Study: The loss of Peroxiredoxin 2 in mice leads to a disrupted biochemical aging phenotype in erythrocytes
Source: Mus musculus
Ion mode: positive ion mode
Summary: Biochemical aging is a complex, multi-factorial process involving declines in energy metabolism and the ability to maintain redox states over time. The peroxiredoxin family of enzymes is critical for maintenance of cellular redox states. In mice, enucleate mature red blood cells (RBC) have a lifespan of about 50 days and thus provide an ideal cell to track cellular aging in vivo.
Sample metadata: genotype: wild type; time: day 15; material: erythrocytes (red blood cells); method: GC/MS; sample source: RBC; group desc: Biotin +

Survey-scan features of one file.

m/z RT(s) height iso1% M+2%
188.3 298 1.0e5 - -
208.1 298 1.3e5 - -
146.7 298 2.8e5 - -
51.1 298 7.4e4 - -
340.7 298 6.7e4 - -
71.0 299 6.5e4 - -
341.2 299 7.9e4 - -
170.1 299 6.2e4 - -
86.1 301 1.0e5 - -
203.4 301 9.1e4 - -
56.1 301 9.0e4 - -
57.1 301 7.9e4 - -
130.6 301 1.9e5 - -
144.2 301 1.6e5 - -
58.1 301 1.1e5 - -
61.0 301 6.8e4 - -
117.2 301 7.8e4 - -
131.2 302 9.8e4 - -
209.1 302 9.3e4 26 -
281.0 302 1.3e5 - -
355.1 302 2.5e5 34 27
268.1 302 1.2e5 - -
132.7 302 9.7e4 - -
133.3 302 6.0e4 - -
66.0 303 7.0e4 - -
66.3 303 6.6e4 - -
96.3 304 9.5e4 - -
146.0 304 8.5e4 - -
170.2 304 9.6e4 17 28
97.2 304 8.5e4 - -
82.2 304 6.4e4 - -
132.8 304 8.9e4 - -
111.1 304 7.7e4 - -
68.2 304 7.5e4 - -
97.0 304 6.5e4 - -
129.1 304 5.9e4 - -
100.2 305 1.4e5 - -
96.0 305 9.1e4 - -
144.3 305 7.0e4 - -
201.3 305 7.0e4 - -
84.1 305 7.0e4 - -
59.1 305 2.4e5 - -
159.2 305 2.2e5 13 15
70.1 305 1.1e5 - -
102.1 305 8.6e4 - -
55.1 305 7.8e4 - -
101.1 305 7.7e4 - -
200.3 305 6.9e4 - -
115.6 305 1.3e5 - -
57.2 305 8.8e4 - -
58.1 306 1.3e5 - -
85.6 306 1.1e5 - -
85.1 306 9.1e4 - -
130.3 306 7.7e4 - -
133.1 306 1.2e5 - -
149.2 306 7.8e4 - -
131.2 306 8.7e4 - -
216.2 307 7.3e4 - -
231.3 307 7.1e4 - -
144.4 307 6.2e4 - -
96.1 307 7.8e4 - -
267.1 307 1.4e5 28 -
56.2 307 7.6e4 - -
189.1 307 6.2e4 - -
281.1 308 1.4e5 - -
355.3 308 9.1e4 - -
355.0 308 6.6e4 - -
193.2 308 1.1e5 - -
192.2 308 2.1e5 - -
148.7 308 7.0e4 - -
204.4 308 6.5e4 - -
206.1 309 7.8e4 - -
119.2 309 5.9e4 - -
170.1 309 6.7e4 - -
187.8 310 9.8e4 - -
58.3 310 7.5e4 - -
70.2 310 6.4e4 - -
283.2 310 6.1e4 - -
146.5 310 1.5e5 - -
131.1 310 9.0e4 - -
195.2 310 8.1e4 - -
117.1 310 6.3e4 - -
119.9 311 7.8e4 - -
56.1 311 6.9e4 - -
188.0 312 7.8e4 - -
115.2 313 6.3e4 - -
194.4 313 6.0e4 - -
242.2 313 1.7e5 25 -
100.1 313 1.6e5 - -
72.0 314 1.9e5 - -
193.2 314 9.0e4 - -
146.6 314 1.7e5 - -
117.1 315 1.2e5 - -
191.1 315 1.1e5 - -
75.2 316 1.7e5 - -
58.2 316 6.9e4 - -
221.2 316 6.6e4 - -
280.8 316 8.5e4 - -
71.1 316 7.8e4 - -
206.5 317 8.0e4 - -
151.2 317 6.7e4 - -
179.2 317 9.7e4 20 -
58.1 318 7.3e4 - -
85.1 318 6.5e4 - -
84.1 318 2.2e5 - -
69.1 318 2.0e5 - -
196.2 318 2.0e5 10 28
206.1 318 7.4e4 - -
67.8 318 6.8e4 - -
129.2 318 6.1e4 - -
70.1 319 1.1e5 - -
282.1 319 1.1e5 - -
78.1 319 1.9e5 - -
89.8 319 1.7e5 - -
51.1 319 1.7e5 - -
133.1 319 1.6e5 - -
57.1 319 1.2e5 - -
89.0 319 1.0e5 - -
71.8 319 1.0e5 - -
131.1 319 9.4e4 - -
103.1 319 9.0e4 - -
66.1 319 8.6e4 - -
118.9 319 8.6e4 - -
117.0 319 8.4e4 - -
106.2 319 8.1e4 - -
64.1 319 8.0e4 - -
189.3 319 7.6e4 - -
205.4 319 7.3e4 - -
53.1 319 6.7e4 - -
120.1 320 1.1e5 - -
119.2 320 1.0e5 - -
63.1 320 9.3e4 - -
56.1 320 8.8e4 - -
79.2 320 8.3e4 - -
115.1 320 7.6e4 - -
132.2 320 7.0e4 - -
50.4 320 6.4e4 - -
121.0 320 6.1e4 - -
221.3 320 7.2e4 - -
55.1 320 7.1e4 - -
193.1 320 6.7e4 - -
267.2 321 7.9e4 - -
56.2 322 1.0e5 - -
66.1 322 7.5e4 - -
188.2 323 2.2e5 - -
144.2 323 1.9e5 - -
202.3 323 8.5e4 - -
96.1 323 6.8e4 - -
241.0 324 2.6e5 23 17
241.6 324 8.3e4 - -
267.2 325 7.2e4 - -
86.2 325 6.7e4 - -
144.1 325 1.9e5 - -
159.1 325 1.9e5 - -
131.2 325 1.6e5 - -
116.1 325 1.4e5 - -
245.1 325 1.2e5 - -
57.0 325 7.9e4 - -
246.2 325 7.6e4 - -
335.2 325 6.9e4 - -
102.0 325 6.7e4 - -
205.8 325 6.5e4 - -
143.0 325 6.2e4 - -
249.1 326 2.6e5 - -
168.1 326 2.6e5 10 -
232.1 326 2.5e5 11 -
220.2 326 2.3e5 - -
100.1 326 2.1e5 - -
205.2 326 2.0e5 - -
133.1 326 1.9e5 - -
191.1 326 1.9e5 - -
252.0 326 1.8e5 18 -
208.2 326 1.7e5 - -
206.2 326 1.7e5 - -
192.2 326 1.6e5 - -
224.3 326 1.6e5 - -
158.3 326 1.6e5 - -
250.1 326 1.5e5 - -
146.2 326 1.4e5 - -
59.2 326 1.2e5 - -
189.1 326 1.2e5 - -
155.0 326 1.2e5 - -
150.1 326 1.2e5 - -
117.1 326 1.1e5 - -
130.1 326 1.0e5 - -
174.2 326 1.0e5 20 -
247.2 326 9.5e4 - -
261.4 326 9.1e4 24 -
193.1 326 8.7e4 - -
145.2 326 7.2e4 - -
170.4 326 6.6e4 - -
132.4 326 6.6e4 - -
153.1 326 6.5e4 - -
211.2 326 6.4e4 - -
209.1 326 1.7e5 23 -
76.1 326 1.4e5 - -
190.3 326 1.1e5 - -
167.1 326 6.1e4 - -
120.0 327 7.6e4 - -
84.2 327 1.9e5 - -
